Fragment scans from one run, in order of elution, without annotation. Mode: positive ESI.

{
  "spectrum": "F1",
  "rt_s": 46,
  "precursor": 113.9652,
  "mass": [85.0833, 90.9496, 95.0555, 97.0661, 102.0119, 105.0436, 109.1370, 111.0433, 111.9732, 113.9653],
  "int": [6, 9, 6, 7, 7, 9, 5, 5, 5, 100]
}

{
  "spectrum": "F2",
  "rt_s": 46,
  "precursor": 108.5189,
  "mass": [77.0008, 86.0247, 87.0056, 89.0092, 89.9532, 90.9476, 96.0109, 98.0186, 99.0145, 105.0375],
  "int": [10, 13, 100, 23, 14, 8, 11, 12, 9, 13]
}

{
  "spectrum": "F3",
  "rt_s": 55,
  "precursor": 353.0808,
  "mass": [189.1203, 197.0779, 226.0851, 270.0780, 285.0959, 293.0209, 299.1125, 315.0511, 334.1956, 353.0786],
  "int": [58, 54, 51, 68, 53, 53, 52, 53, 52, 100]
}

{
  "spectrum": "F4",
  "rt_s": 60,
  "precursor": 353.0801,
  "mass": [90.1117, 105.0314, 127.0425, 137.0595, 163.0481, 190.0974, 207.0603, 219.0660, 282.0965, 353.0764],
  "int": [34, 37, 36, 31, 32, 32, 31, 30, 35, 100]
}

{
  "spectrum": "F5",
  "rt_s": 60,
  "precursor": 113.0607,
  "mass": [85.0678, 95.0497, 105.9645, 113.0635],
  "int": [33, 23, 29, 100]
}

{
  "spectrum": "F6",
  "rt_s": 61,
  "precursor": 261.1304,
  "mass": [127.0761, 143.1092, 149.0612, 173.0871, 207.0260, 207.0746, 217.0764, 245.0688, 245.1114, 261.1329],
  "int": [36, 27, 28, 29, 28, 35, 33, 49, 28, 100]
}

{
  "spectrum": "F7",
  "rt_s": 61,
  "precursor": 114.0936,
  "mass": [79.0535, 95.0536, 96.0530, 96.0842, 97.0289, 97.0681, 114.0929],
  "int": [3, 4, 4, 5, 3, 3, 100]
}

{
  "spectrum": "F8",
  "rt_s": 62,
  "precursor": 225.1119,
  "mass": [109.0644, 114.0920, 123.0785, 149.0612, 159.9682, 181.0804, 207.1060, 207.1432, 209.1479, 225.1107],
  "int": [20, 22, 20, 21, 19, 20, 22, 20, 24, 100]
}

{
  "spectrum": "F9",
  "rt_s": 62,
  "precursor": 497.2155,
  "mass": [99.8531, 163.0786, 166.0954, 233.0845, 281.0891, 337.1070, 338.1085, 338.1548, 365.1376],
  "int": [4, 4, 4, 4, 4, 100, 27, 4, 13]
}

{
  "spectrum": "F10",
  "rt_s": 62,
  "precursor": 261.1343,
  "mass": [85.1035, 127.0784, 133.0676, 137.0269, 143.1082, 147.9880, 163.1217, 171.0893, 197.0416, 209.1467],
  "int": [81, 80, 73, 88, 74, 100, 76, 93, 82, 73]
}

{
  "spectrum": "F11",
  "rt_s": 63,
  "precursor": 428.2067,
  "mass": [113.0972, 114.0929, 182.1144, 183.1055, 206.1060, 267.1537, 271.0326, 271.0849, 280.0934, 383.1446],
  "int": [18, 100, 22, 19, 21, 38, 25, 18, 18, 18]
}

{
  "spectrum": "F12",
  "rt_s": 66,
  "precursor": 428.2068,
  "mass": [105.0313, 105.0843, 114.0936, 149.0599, 197.0888, 223.0048, 225.1093, 238.1155, 314.0670, 322.1824],
  "int": [16, 16, 100, 60, 17, 17, 31, 18, 18, 16]
}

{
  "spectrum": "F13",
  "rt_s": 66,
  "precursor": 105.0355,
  "mass": [86.9638, 90.0172, 105.0347],
  "int": [22, 27, 100]
}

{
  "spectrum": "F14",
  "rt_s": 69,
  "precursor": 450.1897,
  "mass": [107.0766, 123.0462, 139.0409, 222.1187, 234.9855, 251.0978, 281.0912, 337.1062, 338.1110, 406.1212],
  "int": [14, 20, 16, 14, 15, 14, 16, 100, 19, 14]
}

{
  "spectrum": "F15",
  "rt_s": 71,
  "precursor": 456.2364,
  "mass": [99.0484, 106.0390, 114.0918, 140.0476, 160.9913, 163.0785, 215.0596, 279.0768, 315.0622, 323.1901],
  "int": [30, 34, 57, 32, 28, 100, 34, 35, 31, 31]
}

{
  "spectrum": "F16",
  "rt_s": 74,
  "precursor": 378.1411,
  "mass": [123.0423, 125.0562, 149.0660, 155.0722, 191.0331, 197.0974, 199.0627, 205.0913, 233.0773, 259.1298],
  "int": [72, 65, 67, 100, 68, 69, 88, 66, 70, 68]
}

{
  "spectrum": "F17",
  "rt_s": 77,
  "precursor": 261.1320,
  "mass": [123.0658, 136.9664, 166.1261, 167.0435, 167.0986, 169.0856, 244.1254, 251.1257, 253.0889, 261.1307],
  "int": [15, 19, 14, 20, 17, 16, 15, 25, 20, 100]
}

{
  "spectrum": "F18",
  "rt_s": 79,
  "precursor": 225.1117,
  "mass": [111.0874, 114.0947, 119.1025, 122.0711, 141.9557, 180.0734, 180.1161, 181.0564, 191.1431, 225.1108],
  "int": [34, 25, 26, 29, 25, 27, 27, 25, 45, 100]
}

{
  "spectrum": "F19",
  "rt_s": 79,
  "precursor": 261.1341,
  "mass": [88.0442, 117.8368, 145.0478, 185.0501, 185.9625, 189.1230, 198.1146, 199.0754, 227.1258, 261.1330],
  "int": [26, 29, 24, 27, 25, 24, 24, 28, 28, 100]
}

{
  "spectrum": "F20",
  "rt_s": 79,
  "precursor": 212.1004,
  "mass": [105.0341, 125.9894, 131.0847, 149.0616, 150.0638, 151.0629, 151.1020, 169.0650, 178.0996, 193.0910],
  "int": [52, 8, 9, 100, 7, 9, 10, 8, 12, 8]
}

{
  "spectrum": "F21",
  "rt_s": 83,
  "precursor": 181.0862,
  "mass": [107.9485, 123.0495, 130.9689, 141.9580, 145.0576, 157.0982, 159.9706, 164.0856, 165.0902, 181.0889],
  "int": [14, 19, 13, 30, 14, 14, 34, 13, 14, 100]
}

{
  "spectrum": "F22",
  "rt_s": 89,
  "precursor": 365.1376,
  "mass": [152.0734, 182.0552, 193.8623, 195.0643, 202.1384, 243.0983, 285.0889, 285.2769, 343.1540, 365.1351],
  "int": [8, 8, 9, 10, 9, 12, 8, 10, 8, 100]
}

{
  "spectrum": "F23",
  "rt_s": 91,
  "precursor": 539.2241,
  "mass": [145.0548, 149.0621, 225.1094, 319.9136, 337.1061, 338.1104, 339.1096, 365.1315, 395.4079, 507.5041],
  "int": [8, 8, 27, 8, 100, 23, 9, 15, 9, 13]
}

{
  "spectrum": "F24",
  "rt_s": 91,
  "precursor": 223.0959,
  "mass": [83.0077, 111.0475, 134.0968, 148.8113, 163.0785, 168.1254, 183.0975, 192.0923, 207.1031, 223.0957],
  "int": [30, 28, 29, 22, 22, 32, 31, 24, 26, 100]
}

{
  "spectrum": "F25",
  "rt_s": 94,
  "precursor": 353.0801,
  "mass": [105.0315, 145.0534, 149.0614, 181.0966, 183.0997, 193.0829, 261.0825, 272.0746, 283.0190, 303.1866],
  "int": [92, 89, 88, 88, 100, 91, 92, 99, 89, 93]
}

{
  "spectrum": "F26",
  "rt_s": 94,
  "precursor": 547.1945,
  "mass": [149.0635, 155.0147, 233.0801, 234.0856, 288.1654, 301.1445, 337.1071, 338.1097, 339.1079, 365.1427],
  "int": [7, 7, 19, 7, 7, 7, 100, 33, 8, 17]
}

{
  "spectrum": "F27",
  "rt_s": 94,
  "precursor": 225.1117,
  "mass": [81.0723, 99.0978, 105.0356, 142.0637, 143.1105, 159.9663, 167.1039, 180.1002, 183.0982, 225.1110],
  "int": [22, 26, 32, 22, 21, 32, 20, 26, 22, 100]
}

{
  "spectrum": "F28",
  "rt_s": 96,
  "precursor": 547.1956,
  "mass": [166.0596, 233.0300, 233.0791, 234.0842, 263.0678, 324.9038, 337.1052, 338.1069, 365.1365, 400.0546],
  "int": [6, 6, 26, 6, 6, 6, 100, 34, 20, 7]
}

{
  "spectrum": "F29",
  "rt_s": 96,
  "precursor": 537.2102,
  "mass": [160.9961, 223.1149, 225.1093, 231.0067, 337.1064, 337.1430, 338.1094, 339.1076, 365.1467, 400.7705],
  "int": [5, 5, 14, 6, 100, 11, 14, 8, 5, 6]
}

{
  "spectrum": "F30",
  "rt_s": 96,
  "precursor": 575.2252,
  "mass": [191.8005, 261.1073, 263.0889, 321.1382, 337.1061, 337.1456, 365.1381, 366.1425, 412.0994, 418.1826],
  "int": [13, 14, 21, 19, 100, 14, 46, 36, 15, 15]
}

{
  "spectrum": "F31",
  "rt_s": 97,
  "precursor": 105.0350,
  "mass": [81.0327, 105.0342],
  "int": [24, 100]
}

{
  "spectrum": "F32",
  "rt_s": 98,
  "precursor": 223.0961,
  "mass": [83.0494, 107.0847, 132.0926, 163.0735, 169.1064, 180.2255, 185.0583, 192.0952, 202.9421, 223.0955],
  "int": [8, 8, 8, 8, 8, 8, 8, 8, 8, 100]
}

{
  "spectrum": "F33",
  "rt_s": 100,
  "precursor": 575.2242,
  "mass": [182.0556, 234.0783, 261.1106, 337.1087, 338.1100, 339.1015, 365.1375, 366.1388, 367.1467, 397.2252],
  "int": [22, 21, 36, 94, 30, 24, 100, 25, 32, 21]
}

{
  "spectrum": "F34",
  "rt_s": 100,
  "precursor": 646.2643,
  "mass": [105.0336, 149.0614, 150.0627, 268.8937, 283.1538, 315.0655, 315.1251, 316.1271, 328.0325, 337.1053],
  "int": [12, 100, 36, 13, 12, 13, 41, 13, 12, 38]
}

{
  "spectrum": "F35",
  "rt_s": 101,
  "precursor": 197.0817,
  "mass": [123.0417, 128.0247, 133.1045, 153.0939, 156.0485, 163.1423, 179.0694, 179.0907, 185.0531, 197.0795],
  "int": [35, 45, 47, 45, 54, 36, 45, 36, 47, 100]
}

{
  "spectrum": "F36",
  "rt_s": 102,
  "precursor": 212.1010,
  "mass": [89.0581, 105.0353, 105.0580, 106.0391, 115.0761, 149.0617, 150.0626, 171.0117, 193.0920, 193.1282],
  "int": [6, 51, 6, 9, 7, 100, 7, 7, 8, 7]
}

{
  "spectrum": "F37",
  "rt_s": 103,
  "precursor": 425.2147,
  "mass": [114.0947, 139.0436, 162.9795, 165.0568, 223.0946, 224.0948, 225.1115, 237.0512, 291.0857, 292.0966],
  "int": [32, 16, 15, 15, 92, 20, 100, 16, 49, 30]
}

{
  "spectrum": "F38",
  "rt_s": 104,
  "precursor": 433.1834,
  "mass": [105.0802, 119.0937, 179.0105, 223.0943, 225.1127, 233.0797, 234.0869, 255.1230, 294.1821, 334.0988],
  "int": [12, 11, 12, 42, 20, 100, 36, 11, 11, 11]
}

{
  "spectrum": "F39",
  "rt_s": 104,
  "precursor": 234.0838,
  "mass": [125.0628, 126.8520, 157.0853, 171.1284, 187.0373, 195.0597, 196.1412, 202.0056, 215.0970, 234.0819],
  "int": [36, 35, 65, 41, 38, 43, 47, 36, 47, 100]
}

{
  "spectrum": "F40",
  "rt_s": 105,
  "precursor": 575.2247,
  "mass": [130.1599, 233.0861, 260.0424, 261.1118, 284.1599, 329.2498, 334.1371, 337.1045, 365.1353, 366.1354],
  "int": [16, 20, 19, 22, 18, 17, 17, 60, 100, 36]
}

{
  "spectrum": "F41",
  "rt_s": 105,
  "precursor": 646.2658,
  "mass": [105.0313, 149.0617, 150.0648, 163.0759, 222.0382, 315.1237, 332.1508, 333.2003, 337.1064, 433.0433],
  "int": [25, 100, 33, 26, 28, 89, 58, 24, 93, 25]
}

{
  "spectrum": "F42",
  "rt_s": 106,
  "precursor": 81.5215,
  "mass": [79.0198, 79.5154],
  "int": [100, 18]
}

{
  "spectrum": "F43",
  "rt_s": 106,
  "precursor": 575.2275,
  "mass": [127.0402, 130.0534, 200.9871, 233.0804, 262.1110, 286.1607, 337.1067, 338.1014, 365.1399, 366.1410],
  "int": [26, 17, 18, 18, 23, 17, 100, 25, 40, 24]
}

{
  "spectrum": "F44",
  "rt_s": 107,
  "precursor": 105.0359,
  "mass": [105.0339, 105.0682],
  "int": [100, 20]
}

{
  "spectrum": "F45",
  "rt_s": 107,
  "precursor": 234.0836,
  "mass": [129.9607, 139.0735, 148.0898, 183.0332, 186.1173, 189.0521, 199.0957, 217.0741, 217.1167, 217.1404],
  "int": [91, 76, 87, 100, 80, 77, 80, 92, 80, 87]
}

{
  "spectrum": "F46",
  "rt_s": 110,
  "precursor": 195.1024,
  "mass": [133.0860, 153.0630, 166.0570, 172.0894, 173.0687, 175.0356, 178.0836, 179.0372, 179.1409, 195.0998],
  "int": [66, 51, 70, 53, 57, 56, 59, 55, 54, 100]
}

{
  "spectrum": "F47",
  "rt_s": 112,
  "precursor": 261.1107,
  "mass": [95.0508, 105.0361, 155.0838, 171.1051, 205.0628, 226.1477, 234.0627, 242.0952, 245.1327, 252.1190],
  "int": [97, 78, 70, 73, 85, 75, 89, 100, 90, 85]
}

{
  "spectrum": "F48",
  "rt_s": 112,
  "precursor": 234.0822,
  "mass": [111.0810, 113.0591, 125.1029, 144.0154, 171.0993, 199.0988, 199.1342, 217.1076, 223.0703, 234.0855],
  "int": [23, 30, 25, 23, 23, 23, 28, 40, 24, 100]
}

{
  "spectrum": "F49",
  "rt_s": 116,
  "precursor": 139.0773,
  "mass": [79.0553, 82.9914, 91.1127, 95.0509, 98.9593, 98.9929, 102.9719, 111.0204, 120.9362, 139.0747],
  "int": [57, 47, 48, 63, 90, 54, 48, 46, 62, 100]
}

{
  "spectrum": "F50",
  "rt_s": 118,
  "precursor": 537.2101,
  "mass": [138.0714, 139.0448, 144.0489, 151.0776, 181.0511, 257.1456, 268.1313, 297.1306, 337.1066, 338.1156],
  "int": [9, 10, 10, 9, 9, 10, 11, 12, 100, 11]
}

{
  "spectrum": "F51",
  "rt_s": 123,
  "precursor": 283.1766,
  "mass": [89.0614, 133.0883, 135.1186, 161.1046, 191.1102, 196.1359, 203.1064, 253.0986, 265.2551, 267.1655],
  "int": [100, 67, 70, 47, 64, 57, 47, 46, 55, 49]
}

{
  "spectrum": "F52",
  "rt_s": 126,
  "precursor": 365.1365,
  "mass": [121.0979, 167.0715, 167.1037, 185.0824, 284.2138, 291.1998, 297.0806, 321.1204, 347.3152, 365.1346],
  "int": [12, 54, 17, 14, 12, 13, 12, 18, 12, 100]
}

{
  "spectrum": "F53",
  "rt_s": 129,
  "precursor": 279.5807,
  "mass": [185.0766, 187.0537, 191.1182, 214.0547, 219.0677, 223.0524, 255.1358, 259.0672, 263.0932, 268.0732],
  "int": [34, 26, 25, 28, 29, 27, 26, 68, 48, 100]
}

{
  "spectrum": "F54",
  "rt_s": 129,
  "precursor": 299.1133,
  "mass": [99.0438, 114.0918, 127.0402, 185.0824, 186.0798, 205.1311, 259.0676, 268.0725, 281.1070, 283.1737],
  "int": [16, 19, 15, 15, 17, 13, 17, 100, 14, 14]
}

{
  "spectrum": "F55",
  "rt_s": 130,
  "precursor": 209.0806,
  "mass": [95.0574, 98.9592, 105.0359, 149.0616, 163.1521, 169.1217, 188.1182, 189.0791, 194.0599, 209.0779],
  "int": [7, 8, 12, 52, 8, 8, 9, 8, 11, 100]
}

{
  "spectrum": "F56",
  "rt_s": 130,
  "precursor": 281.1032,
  "mass": [98.9750, 153.0562, 154.0630, 185.0817, 208.0740, 219.0176, 259.0648, 263.0901, 268.0702, 281.1058],
  "int": [34, 29, 23, 26, 23, 26, 100, 25, 62, 38]
}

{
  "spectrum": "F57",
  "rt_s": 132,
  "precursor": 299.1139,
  "mass": [114.0943, 185.0809, 243.0271, 251.0947, 259.0678, 264.1146, 268.0726, 269.0725, 277.0703, 283.1720],
  "int": [19, 17, 12, 11, 33, 10, 100, 14, 14, 19]
}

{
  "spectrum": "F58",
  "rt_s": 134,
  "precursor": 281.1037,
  "mass": [111.1167, 123.1166, 183.0814, 204.0934, 259.0666, 262.1401, 263.0927, 265.1483, 268.0760, 281.1041],
  "int": [56, 49, 43, 45, 99, 64, 64, 50, 100, 45]
}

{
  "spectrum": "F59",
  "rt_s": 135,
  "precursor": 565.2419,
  "mass": [167.0739, 249.0574, 251.0958, 251.1278, 252.1325, 253.1350, 323.1536, 337.1024, 338.1076, 498.1442],
  "int": [17, 9, 8, 100, 20, 7, 7, 19, 11, 8]
}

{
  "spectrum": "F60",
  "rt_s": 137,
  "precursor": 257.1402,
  "mass": [123.0836, 125.0964, 137.0635, 163.0771, 165.0910, 183.1017, 197.1199, 221.1174, 239.1260, 240.1331],
  "int": [58, 100, 82, 62, 61, 62, 55, 61, 99, 88]
}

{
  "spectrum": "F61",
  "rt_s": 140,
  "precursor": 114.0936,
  "mass": [98.0697, 102.9620, 106.9780, 114.0935],
  "int": [6, 5, 3, 100]
}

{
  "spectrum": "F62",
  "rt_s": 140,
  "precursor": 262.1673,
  "mass": [123.0820, 141.0918, 151.0827, 199.1067, 209.1183, 227.1301, 229.1405, 243.1234, 244.1881, 245.1410],
  "int": [51, 58, 46, 46, 77, 79, 68, 94, 44, 100]
}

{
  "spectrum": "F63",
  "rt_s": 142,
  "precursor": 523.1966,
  "mass": [199.1029, 207.1421, 209.1602, 227.1643, 265.1032, 267.1274, 283.1220, 337.1061, 338.1117, 339.1454],
  "int": [12, 12, 16, 16, 11, 11, 14, 100, 19, 11]
}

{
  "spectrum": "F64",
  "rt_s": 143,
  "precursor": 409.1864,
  "mass": [124.0420, 133.0279, 174.0589, 223.0929, 250.0739, 278.1635, 289.1381, 319.1895, 407.1933, 409.1859],
  "int": [15, 8, 8, 12, 12, 17, 9, 8, 10, 100]
}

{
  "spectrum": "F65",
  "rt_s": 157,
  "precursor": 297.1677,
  "mass": [123.0867, 133.0682, 179.1066, 181.0876, 193.0820, 272.2878, 278.1411, 279.1390, 281.1393, 297.1687],
  "int": [12, 16, 11, 11, 12, 12, 13, 14, 15, 100]
}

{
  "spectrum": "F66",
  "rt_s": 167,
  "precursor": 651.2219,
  "mass": [307.1536, 309.1330, 337.1066, 337.1650, 338.1103, 339.1210, 365.1357, 367.2072, 380.2135],
  "int": [13, 5, 100, 4, 25, 5, 4, 4, 5]
}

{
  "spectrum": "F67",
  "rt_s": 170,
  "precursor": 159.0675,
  "mass": [95.0895, 97.0713, 99.0839, 113.0972, 114.0930, 123.0815, 141.0908, 147.0321, 155.8300, 159.0685],
  "int": [12, 5, 5, 4, 4, 8, 16, 5, 4, 100]
}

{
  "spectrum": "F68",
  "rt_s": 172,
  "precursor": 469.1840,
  "mass": [151.0400, 169.0518, 191.0829, 217.1246, 253.1502, 267.1598, 289.1661, 325.1408, 433.1617, 451.1745],
  "int": [78, 52, 84, 59, 71, 62, 90, 68, 79, 100]
}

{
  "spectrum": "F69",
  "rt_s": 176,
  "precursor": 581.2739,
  "mass": [181.0509, 267.1589, 268.1601, 337.1084, 523.2751, 524.2686],
  "int": [6, 100, 16, 9, 8, 4]
}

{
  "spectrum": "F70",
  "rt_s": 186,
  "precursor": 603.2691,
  "mass": [167.0715, 205.0870, 227.0593, 245.0717, 263.0822, 265.1104, 415.1657, 416.1718, 417.1730, 433.1762],
  "int": [7, 8, 27, 24, 23, 11, 100, 16, 7, 6]
}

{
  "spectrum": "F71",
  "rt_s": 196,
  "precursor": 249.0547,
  "mass": [99.0483, 163.0228, 163.1113, 169.0159, 173.0924, 207.0776, 220.0732, 230.0703, 231.1513, 249.0559],
  "int": [25, 22, 22, 25, 21, 23, 23, 50, 22, 100]
}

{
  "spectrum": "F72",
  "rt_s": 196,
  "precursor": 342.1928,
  "mass": [105.0364, 132.1031, 137.0604, 141.0952, 153.0902, 163.0775, 181.0511, 238.0540, 239.0628, 283.0299],
  "int": [48, 100, 27, 18, 16, 100, 49, 23, 17, 21]
}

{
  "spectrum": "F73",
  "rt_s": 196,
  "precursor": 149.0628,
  "mass": [105.0352, 106.0396, 149.0625],
  "int": [18, 1, 100]
}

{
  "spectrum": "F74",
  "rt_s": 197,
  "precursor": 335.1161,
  "mass": [105.0361, 149.0613, 150.0670, 230.0720, 249.0431, 281.1332, 283.0688, 299.1571, 299.1896, 325.1151],
  "int": [18, 26, 18, 100, 12, 13, 13, 11, 11, 11]
}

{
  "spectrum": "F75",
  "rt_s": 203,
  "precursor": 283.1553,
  "mass": [123.0815, 134.1202, 157.1017, 183.1059, 207.1360, 223.1359, 247.1301, 249.1474, 265.1472, 283.1520],
  "int": [43, 28, 31, 51, 39, 29, 32, 32, 57, 100]
}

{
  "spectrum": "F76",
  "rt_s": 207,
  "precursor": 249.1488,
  "mass": [105.0378, 134.0511, 151.0412, 167.0527, 189.1398, 205.1487, 213.0617, 213.0936, 218.0757, 249.1475],
  "int": [19, 17, 17, 18, 18, 18, 19, 17, 17, 100]
}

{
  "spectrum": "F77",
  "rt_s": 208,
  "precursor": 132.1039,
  "mass": [86.0970, 87.1019, 103.0527, 105.0716, 113.0636, 132.1053],
  "int": [49, 17, 14, 14, 17, 100]
}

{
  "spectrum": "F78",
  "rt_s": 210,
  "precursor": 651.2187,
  "mass": [83.0488, 184.2210, 232.1387, 332.1819, 335.1874, 337.1066, 338.1115, 365.1934, 389.2064, 451.1650],
  "int": [8, 5, 5, 5, 7, 100, 23, 5, 5, 11]
}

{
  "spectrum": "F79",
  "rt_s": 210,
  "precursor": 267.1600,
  "mass": [105.0378, 109.1028, 180.0921, 209.1211, 214.1043, 223.1684, 249.1517, 249.1911, 250.1566, 267.1582],
  "int": [44, 54, 62, 82, 40, 40, 45, 57, 52, 100]
}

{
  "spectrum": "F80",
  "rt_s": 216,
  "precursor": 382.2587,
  "mass": [177.1335, 209.1172, 262.2192, 289.1784, 290.2131, 308.2205, 347.2136, 363.2201, 380.2241, 382.2609],
  "int": [24, 33, 32, 34, 28, 27, 26, 31, 28, 100]
}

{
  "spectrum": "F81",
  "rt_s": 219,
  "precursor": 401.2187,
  "mass": [99.0463, 125.0995, 127.0783, 171.1046, 245.1390, 349.2012, 367.2125, 383.1558, 399.3097, 401.2225],
  "int": [47, 43, 36, 48, 100, 44, 41, 33, 33, 34]
}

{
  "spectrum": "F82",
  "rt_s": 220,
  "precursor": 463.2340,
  "mass": [107.0515, 137.0977, 227.1292, 249.1485, 307.1740, 308.1695, 349.1710, 409.2557, 461.2739, 463.2281],
  "int": [71, 44, 54, 55, 52, 46, 62, 62, 45, 100]
}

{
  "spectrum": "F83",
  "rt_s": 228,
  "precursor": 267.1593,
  "mass": [133.0654, 176.0866, 213.1238, 225.1864, 231.1452, 233.1514, 239.1138, 249.1489, 251.1346, 267.1569],
  "int": [34, 34, 43, 32, 38, 41, 31, 36, 40, 100]
}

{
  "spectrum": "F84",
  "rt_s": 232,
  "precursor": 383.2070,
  "mass": [99.0449, 123.0803, 127.0762, 197.1169, 345.2097, 349.2090, 364.3241, 381.1874, 381.2257, 383.2113],
  "int": [100, 52, 71, 59, 73, 76, 46, 84, 86, 84]
}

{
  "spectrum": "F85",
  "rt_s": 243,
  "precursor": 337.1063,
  "mass": [100.0818, 109.0657, 207.1047, 207.1378, 221.1185, 278.1942, 303.1582, 335.1488, 335.1842, 337.1056],
  "int": [9, 14, 8, 8, 10, 9, 12, 14, 8, 100]
}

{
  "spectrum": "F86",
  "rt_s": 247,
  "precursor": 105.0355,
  "mass": [96.6534, 105.0356],
  "int": [12, 100]
}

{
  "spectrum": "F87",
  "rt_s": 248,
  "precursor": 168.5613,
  "mass": [91.9209, 93.0315, 105.0342, 115.0057, 123.1034, 126.0519, 153.0705, 154.0755, 155.0418, 157.0556],
  "int": [37, 29, 100, 28, 27, 30, 34, 29, 32, 66]
}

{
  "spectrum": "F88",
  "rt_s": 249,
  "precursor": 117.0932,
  "mass": [97.9907, 98.0990],
  "int": [33, 100]
}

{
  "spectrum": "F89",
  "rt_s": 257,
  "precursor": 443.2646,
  "mass": [121.0652, 143.0867, 163.1168, 167.1049, 183.1068, 209.1202, 227.1266, 233.0809, 425.2120, 441.2175],
  "int": [42, 47, 45, 42, 81, 44, 63, 100, 46, 49]
}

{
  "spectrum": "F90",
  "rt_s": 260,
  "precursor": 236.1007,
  "mass": [105.0337, 113.0636, 125.0655, 125.1034, 171.1290, 189.1152, 193.1218, 224.1290, 227.0576, 228.0655],
  "int": [100, 60, 57, 57, 55, 65, 94, 65, 77, 67]
}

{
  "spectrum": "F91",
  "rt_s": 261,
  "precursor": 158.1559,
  "mass": [99.0525, 102.0935, 115.0209, 116.1257, 132.1021, 139.0802, 141.0929, 142.0805, 148.8869, 158.1558],
  "int": [3, 12, 10, 7, 8, 10, 7, 7, 9, 100]
}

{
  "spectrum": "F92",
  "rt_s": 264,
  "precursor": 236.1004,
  "mass": [99.0820, 119.0853, 122.9866, 123.0836, 142.0424, 151.1168, 157.1106, 207.0634, 232.0995, 236.1013],
  "int": [68, 59, 69, 61, 63, 55, 65, 58, 61, 100]
}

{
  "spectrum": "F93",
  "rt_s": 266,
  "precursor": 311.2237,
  "mass": [109.1047, 135.1164, 137.1005, 149.1346, 155.1073, 163.1124, 293.2119, 294.2133, 309.2048, 311.2206],
  "int": [59, 46, 57, 49, 71, 77, 61, 50, 53, 100]
}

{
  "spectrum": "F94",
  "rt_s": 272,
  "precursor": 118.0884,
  "mass": [100.1156, 102.0181, 118.0888],
  "int": [16, 12, 100]
}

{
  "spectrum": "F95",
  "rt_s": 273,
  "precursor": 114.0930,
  "mass": [92.0869, 96.0778, 114.0929],
  "int": [10, 7, 100]
}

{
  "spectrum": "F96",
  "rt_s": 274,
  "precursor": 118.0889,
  "mass": [101.0626, 118.0883],
  "int": [16, 100]
}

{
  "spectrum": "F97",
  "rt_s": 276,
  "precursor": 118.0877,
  "mass": [91.0559, 100.0342, 100.0859, 118.0877],
  "int": [22, 23, 9, 100]
}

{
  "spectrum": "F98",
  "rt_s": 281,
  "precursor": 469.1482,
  "mass": [163.1145, 171.1056, 227.1300, 245.0789, 245.1403, 246.0898, 261.1101, 451.2343, 453.2534, 469.1506],
  "int": [29, 23, 36, 34, 28, 20, 26, 19, 22, 100]
}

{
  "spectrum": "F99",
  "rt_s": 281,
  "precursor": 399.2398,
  "mass": [131.0873, 161.1125, 209.1218, 211.1345, 227.1299, 379.2470, 392.1786, 397.1494, 397.1781, 399.2384],
  "int": [48, 44, 78, 100, 58, 51, 48, 54, 57, 65]
}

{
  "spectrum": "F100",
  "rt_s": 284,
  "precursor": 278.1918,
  "mass": [105.0702, 123.1213, 135.1167, 191.0874, 203.0891, 233.1355, 236.1849, 245.0744, 250.1352, 278.1887],
  "int": [17, 12, 16, 14, 17, 14, 11, 10, 11, 100]
}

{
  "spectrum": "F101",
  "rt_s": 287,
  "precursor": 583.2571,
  "mass": [165.0904, 227.1379, 241.1131, 267.1595, 337.1065, 338.1092, 347.1852, 581.2953, 581.3276, 581.3568],
  "int": [17, 17, 19, 33, 100, 56, 27, 19, 26, 23]
}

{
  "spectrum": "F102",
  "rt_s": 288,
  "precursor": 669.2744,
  "mass": [141.0563, 192.1451, 227.1434, 333.1958, 353.0836, 353.2309, 609.2545, 667.3291, 667.3707, 669.2700],
  "int": [19, 18, 19, 20, 27, 24, 33, 30, 25, 100]
}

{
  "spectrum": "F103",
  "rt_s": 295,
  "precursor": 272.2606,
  "mass": [95.0867, 104.0718, 127.1145, 133.1046, 184.0729, 239.2105, 240.2351, 241.2429, 252.1258, 272.2612],
  "int": [11, 15, 6, 11, 7, 7, 16, 10, 8, 100]
}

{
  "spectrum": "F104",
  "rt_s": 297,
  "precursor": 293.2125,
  "mass": [119.0860, 121.0675, 127.1122, 141.1129, 149.0961, 161.1351, 163.1109, 177.1286, 275.2010, 277.2197],
  "int": [64, 52, 71, 53, 78, 69, 64, 100, 54, 86]
}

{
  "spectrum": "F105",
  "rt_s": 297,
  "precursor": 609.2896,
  "mass": [119.0875, 209.0796, 267.1626, 297.2523, 337.1098, 423.1973, 589.3588, 607.3118, 607.4146, 609.2891],
  "int": [8, 12, 8, 8, 13, 14, 11, 26, 11, 100]
}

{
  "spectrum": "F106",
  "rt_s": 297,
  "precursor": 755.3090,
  "mass": [105.0723, 139.0754, 167.0895, 184.0755, 253.1592, 439.2364, 635.2719, 695.2933, 696.2900, 755.3092],
  "int": [11, 11, 11, 9, 15, 10, 18, 18, 10, 100]
}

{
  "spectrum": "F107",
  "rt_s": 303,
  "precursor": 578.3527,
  "mass": [227.1277, 261.1088, 337.1060, 365.1372, 367.2208, 373.2218, 387.2377, 525.2966, 543.3212, 557.3052],
  "int": [30, 35, 100, 58, 23, 39, 40, 23, 37, 23]
}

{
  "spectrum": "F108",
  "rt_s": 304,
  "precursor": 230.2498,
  "mass": [107.0581, 109.0666, 109.1081, 149.1075, 155.0989, 187.0241, 209.0711, 212.2383, 219.0777, 230.2509],
  "int": [23, 15, 16, 20, 16, 26, 17, 21, 21, 100]
}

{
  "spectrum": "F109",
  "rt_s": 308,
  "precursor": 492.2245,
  "mass": [105.0333, 117.0928, 149.0249, 149.0610, 150.0655, 163.0770, 193.0901, 221.1173, 237.0794, 341.1070],
  "int": [32, 26, 41, 60, 19, 100, 42, 24, 20, 22]
}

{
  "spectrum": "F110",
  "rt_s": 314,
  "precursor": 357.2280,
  "mass": [107.0883, 109.1020, 113.0939, 123.1213, 163.0760, 179.0719, 329.1462, 341.2351, 355.2871, 357.2298],
  "int": [23, 41, 27, 23, 81, 36, 26, 25, 26, 100]
}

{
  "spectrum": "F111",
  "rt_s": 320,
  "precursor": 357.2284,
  "mass": [83.0875, 99.0840, 105.0348, 109.1027, 123.1240, 149.0613, 157.0899, 163.0760, 355.2858, 357.2284],
  "int": [29, 37, 37, 33, 28, 33, 39, 67, 58, 100]
}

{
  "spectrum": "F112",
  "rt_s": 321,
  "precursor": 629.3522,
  "mass": [133.0860, 139.1104, 207.1376, 227.1287, 299.1573, 369.2271, 387.2390, 469.2501, 611.3403, 627.3285],
  "int": [38, 39, 44, 100, 47, 83, 97, 92, 77, 51]
}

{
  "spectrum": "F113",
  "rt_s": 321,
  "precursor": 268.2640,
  "mass": [95.0517, 121.1111, 127.0806, 131.0893, 149.0637, 161.1353, 209.1236, 233.1984, 251.2022, 268.2652],
  "int": [32, 24, 26, 23, 23, 25, 27, 23, 55, 100]
}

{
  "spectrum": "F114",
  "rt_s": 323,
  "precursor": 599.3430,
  "mass": [149.0628, 171.1068, 189.1148, 227.1317, 245.1382, 271.2258, 287.2054, 415.2345, 581.3405, 585.3200],
  "int": [63, 84, 80, 96, 64, 65, 67, 93, 74, 100]
}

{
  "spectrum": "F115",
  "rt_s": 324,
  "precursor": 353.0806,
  "mass": [99.0464, 149.1310, 158.0713, 175.0936, 189.1286, 193.1547, 235.1651, 244.2095, 337.2381, 353.0808],
  "int": [19, 18, 18, 18, 20, 19, 18, 19, 21, 100]
}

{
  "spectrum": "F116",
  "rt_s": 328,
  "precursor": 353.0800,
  "mass": [111.0790, 133.1025, 147.1188, 267.0517, 267.1037, 274.2164, 319.2389, 334.2029, 337.2389, 353.0811],
  "int": [23, 23, 22, 23, 26, 23, 28, 29, 50, 100]
}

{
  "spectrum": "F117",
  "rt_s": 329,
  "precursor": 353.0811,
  "mass": [110.1050, 130.0673, 139.1176, 155.0717, 166.0931, 214.0987, 315.1714, 337.2385, 351.2193, 353.0814],
  "int": [9, 10, 9, 10, 9, 9, 11, 21, 13, 100]
}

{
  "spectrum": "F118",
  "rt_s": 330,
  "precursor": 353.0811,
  "mass": [95.0693, 117.0659, 141.0966, 151.0975, 181.0916, 221.1306, 235.2876, 289.2197, 336.2163, 353.0805],
  "int": [10, 9, 10, 9, 10, 9, 9, 9, 10, 100]
}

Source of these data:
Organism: Homo sapiens
Instrument: maXis
Preparation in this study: Swab samples, reversed-phase C18 column, positive ion mode LC-MS on a maXis qTOF instrument.
Study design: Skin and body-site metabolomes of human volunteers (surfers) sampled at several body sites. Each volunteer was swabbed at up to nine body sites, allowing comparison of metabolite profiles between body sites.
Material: skin swab, hand
Method: C18 column, positive mode, maXis
Dataset: Surferbiome Morocco
Keywords: surferbiome, americangut
